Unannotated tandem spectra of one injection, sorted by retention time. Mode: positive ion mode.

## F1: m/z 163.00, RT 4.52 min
105.0338	18.33
116.9663	29.17
139.9821	100.00

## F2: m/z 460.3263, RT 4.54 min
144.0656	4.33
162.0761	4.87
226.1069	6.27
262.2527	16.69
274.2527	16.38
280.2632	18.05
292.2629	14.49
304.2630	13.50
316.2635	5.73
334.2737	4.84
346.2738	5.12
358.2731	5.15
376.2840	8.74
388.2850	4.61
394.2947	51.76
396.3101	5.28
406.2946	45.92
424.3052	100.00
442.3159	20.09

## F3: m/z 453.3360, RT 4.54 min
105.0702	31.35
107.0857	50.15
109.1014	46.53
119.0857	47.49
121.1014	48.05
133.1011	40.94
135.1167	30.76
145.1010	41.36
147.1169	38.31
159.1168	46.83
161.1324	54.83
173.1321	53.42
175.1480	72.56
187.1478	60.50
189.1638	79.64
201.1636	64.40
213.1636	27.27
215.1785	29.00
235.1694	30.37
407.3303	100.00
435.3241	53.76
453.3403	32.28

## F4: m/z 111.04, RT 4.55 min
111.0442	42.80
111.0560	5.93
111.0806	100.00
111.0918	19.21

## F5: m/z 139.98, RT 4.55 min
116.9662	100.00
139.9820	64.11

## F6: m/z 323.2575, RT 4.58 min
105.0699	32.62
107.0858	56.10
109.1015	35.11
111.0809	28.98
113.0964	40.04
119.0853	27.17
121.1013	46.70
125.0962	47.39
133.1013	40.92
135.1166	51.61
137.0960	21.73
145.1008	33.06
147.1167	38.79
149.1326	26.17
151.1118	54.74
153.0908	25.88
161.1326	33.13
163.1114	44.24
165.1270	57.28
175.1480	23.49
259.2050	24.06
277.2159	100.00

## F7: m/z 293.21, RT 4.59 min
105.0701	22.06
107.0857	34.96
109.1015	31.15
119.0857	30.30
121.1016	20.69
123.0804	17.35
125.0958	22.23
131.0855	19.69
133.1012	19.87
135.1167	19.65
137.0958	51.95
145.1010	19.53
147.1166	18.74
149.0960	38.92
149.1323	20.68
151.1117	56.98
163.1116	43.33
177.1268	17.85
223.1319	29.88
247.2050	17.33
275.2007	64.65
293.2094	100.00

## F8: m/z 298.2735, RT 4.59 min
107.0858	4.45
109.1014	6.23
121.1012	5.04
250.2525	16.77
262.2524	10.45
280.2630	100.00

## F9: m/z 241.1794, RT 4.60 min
105.0338	6.34
105.0700	8.98
107.0858	50.78
109.0650	5.69
109.1013	9.89
111.0806	18.25
117.0700	18.55
119.0857	5.76
121.1013	37.62
123.1167	9.27
125.0961	5.91
131.0854	24.82
133.1012	40.94
135.0804	8.54
135.1168	48.49
149.1324	100.00
151.1119	6.22
159.1166	55.81
177.1270	22.50
194.9432	8.53
195.1379	26.76
223.1320	5.33

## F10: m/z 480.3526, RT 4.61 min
144.0654	7.20
168.0651	6.23
170.0811	6.48
186.0759	12.95
188.0915	14.97
204.0864	13.99
206.1021	100.00
265.2521	7.45
282.2784	7.23
300.2894	10.91
306.2785	7.37
318.3011	4.86
324.2890	20.46
342.2994	27.05
366.2998	5.72
384.3105	8.68
396.3096	6.17
408.3104	7.90
426.3206	20.14
444.3313	38.70
462.3418	37.50
480.3521	6.46

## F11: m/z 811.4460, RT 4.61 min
109.1014	35.50
121.1012	25.73
133.1010	21.06
135.1167	33.54
141.0180	91.50
147.1166	20.81
149.1323	46.46
161.1322	31.47
163.1478	31.42
175.1479	40.62
177.1635	34.77
189.1635	65.53
201.1634	37.23
203.1791	75.83
215.1790	45.02
221.1533	21.84
235.1688	37.50
261.1845	43.87
397.3094	27.61
409.3458	46.68
437.3406	100.00
455.3510	32.01

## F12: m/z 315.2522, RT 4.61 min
107.0859	34.08
109.1015	96.88
113.0963	46.61
119.0856	26.05
121.1013	54.88
123.1169	40.41
125.0960	64.50
133.1011	42.50
135.1166	44.02
137.1322	31.27
147.1167	36.04
149.0598	64.21
149.0960	17.88
149.1322	26.56
159.1167	22.89
161.1322	25.85
163.1478	21.51
173.1325	32.69
189.1123	30.13
243.2101	28.69
261.2208	24.41
279.2314	100.00

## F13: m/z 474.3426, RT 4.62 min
109.1012	6.83
135.1167	5.04
144.0650	5.26
162.0760	7.69
200.0912	4.29
214.1070	4.32
226.1066	5.51
240.1228	8.65
258.1334	4.35
276.2689	10.61
288.2679	13.62
294.2785	7.30
306.2789	4.42
318.2789	16.30
330.2776	4.36
372.2890	4.50
390.3012	7.18
402.2990	4.31
408.3104	43.65
420.3101	38.99
438.3208	100.00
456.3311	19.62

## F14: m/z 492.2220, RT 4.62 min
105.0337	28.25
117.0912	4.27
149.0232	35.99
149.0596	46.39
163.0751	100.00
193.0856	7.47

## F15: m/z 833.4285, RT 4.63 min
269.0627	11.90
281.0629	3.63
299.0731	7.67
343.0630	15.04
361.0735	67.19
495.3440	7.87
833.4279	100.00

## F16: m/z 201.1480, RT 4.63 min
109.1014	100.00
111.0808	4.05
119.0857	9.63
137.0960	5.79
155.1065	16.81
173.1172	22.71

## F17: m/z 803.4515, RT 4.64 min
269.0627	50.29
281.0628	5.72
299.0735	9.93
343.0630	19.97
361.0736	100.00
379.0841	25.39
669.4317	6.92
803.4542	74.07

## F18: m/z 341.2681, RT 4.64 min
105.0703	21.01
107.0858	48.10
109.1014	100.00
111.0807	25.63
119.0856	34.59
121.1014	44.87
123.0805	37.94
125.0962	44.17
133.1010	34.38
135.1168	56.59
137.0962	35.47
139.1119	38.16
147.1166	32.57
149.1322	31.81
151.1115	26.78
155.1065	42.02
159.1165	19.09
161.1322	20.48
165.1277	37.96
173.1174	68.26
249.2208	24.65
277.2159	93.70

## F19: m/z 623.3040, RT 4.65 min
125.0957	1.91
189.1114	3.01
209.0782	30.08
211.0938	12.79
227.1273	6.41
435.1979	35.23
437.2139	29.88
623.3015	100.00

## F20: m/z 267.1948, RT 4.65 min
107.0858	42.07
109.1015	4.10
121.1011	10.63
123.0806	7.47
125.0962	100.00
133.1012	9.10
137.0960	4.34
141.0906	8.15
147.1164	8.86
151.1115	11.38
161.1322	4.11
249.1484	4.08
249.1846	12.94

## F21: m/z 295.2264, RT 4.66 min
105.0700	17.98
107.0857	30.25
109.1014	31.96
111.0808	13.65
119.0856	29.88
121.1013	38.55
125.0961	24.89
133.1011	29.49
135.1167	28.54
137.0960	22.46
139.1120	17.76
147.1167	27.29
149.1324	20.35
151.1116	39.79
161.1323	21.73
165.1273	14.54
179.1431	15.41
193.1223	15.34
221.1171	29.30
259.2057	20.07
277.2159	100.00
295.2255	38.62

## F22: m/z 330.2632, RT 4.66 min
105.0700	18.77
107.0858	39.38
109.1015	43.99
119.0856	46.44
121.1010	51.32
123.1169	31.10
125.0963	28.10
133.1012	46.80
135.1168	64.79
139.1116	47.05
147.1165	28.49
149.1323	61.04
151.1117	18.98
155.1062	19.58
159.1170	26.78
161.1323	20.28
165.1273	21.37
173.1169	18.96
195.1372	32.62
259.2049	29.93
269.2658	60.21
277.2156	100.00

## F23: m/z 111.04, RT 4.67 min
102.1323	100.00

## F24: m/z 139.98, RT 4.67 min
111.9685	4.91
116.9662	100.00
139.9820	66.02

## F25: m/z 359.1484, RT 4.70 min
105.0338	55.52
121.0286	80.37
163.0752	81.74
179.0701	100.00

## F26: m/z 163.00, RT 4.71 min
105.0338	55.13
116.9663	27.83
139.9821	100.00

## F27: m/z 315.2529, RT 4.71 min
107.0858	25.29
109.1014	56.84
113.0964	70.56
119.0856	14.50
121.1012	30.93
123.1169	36.91
133.1011	45.85
135.1168	25.15
137.1325	30.98
147.1167	50.29
149.1324	33.64
151.1118	17.87
159.1168	14.45
161.1323	19.91
163.1115	14.78
163.1480	16.19
165.1274	16.86
173.1323	19.68
187.1325	17.14
243.2104	27.05
261.2207	27.71
279.2315	100.00

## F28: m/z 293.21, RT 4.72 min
105.0702	16.13
107.0857	37.16
109.0651	23.41
109.1013	18.15
119.0858	21.90
121.1015	22.12
123.0804	17.05
131.0856	25.88
133.1010	33.62
137.0958	18.14
145.1011	23.80
147.1167	17.79
149.0963	25.20
151.0756	21.67
151.1118	58.94
159.1169	25.02
163.1120	28.52
165.1273	20.45
247.2059	33.03
257.1902	25.44
275.2010	73.83
293.2098	100.00

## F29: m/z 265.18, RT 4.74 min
105.0702	2.95
107.0859	6.29
109.1016	4.70
113.0961	2.00
121.0650	1.84
121.1012	6.48
131.0851	1.84
133.1009	3.01
135.0439	6.20
135.0803	5.37
135.1166	2.20
149.0958	2.52
163.1116	3.07
177.0909	2.04
191.1063	9.93
205.1950	7.34
209.1171	15.14
219.1371	1.83
219.1743	10.49
247.1694	2.41
247.2049	2.71
265.1791	100.00

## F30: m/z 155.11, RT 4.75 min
109.1014	25.90
113.9639	100.00
131.9742	26.07
155.1066	4.14

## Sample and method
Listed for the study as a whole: Homo sapiens, Felis catus
Mass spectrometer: qExactive
Study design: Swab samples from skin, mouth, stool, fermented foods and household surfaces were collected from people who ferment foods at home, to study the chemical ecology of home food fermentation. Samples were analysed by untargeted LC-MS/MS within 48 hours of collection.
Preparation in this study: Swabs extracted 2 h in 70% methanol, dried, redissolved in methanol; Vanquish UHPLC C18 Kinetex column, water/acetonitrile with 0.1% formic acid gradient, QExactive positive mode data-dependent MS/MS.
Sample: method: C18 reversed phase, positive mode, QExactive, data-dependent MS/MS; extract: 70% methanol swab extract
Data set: Fermentation Festival Samples GNPS
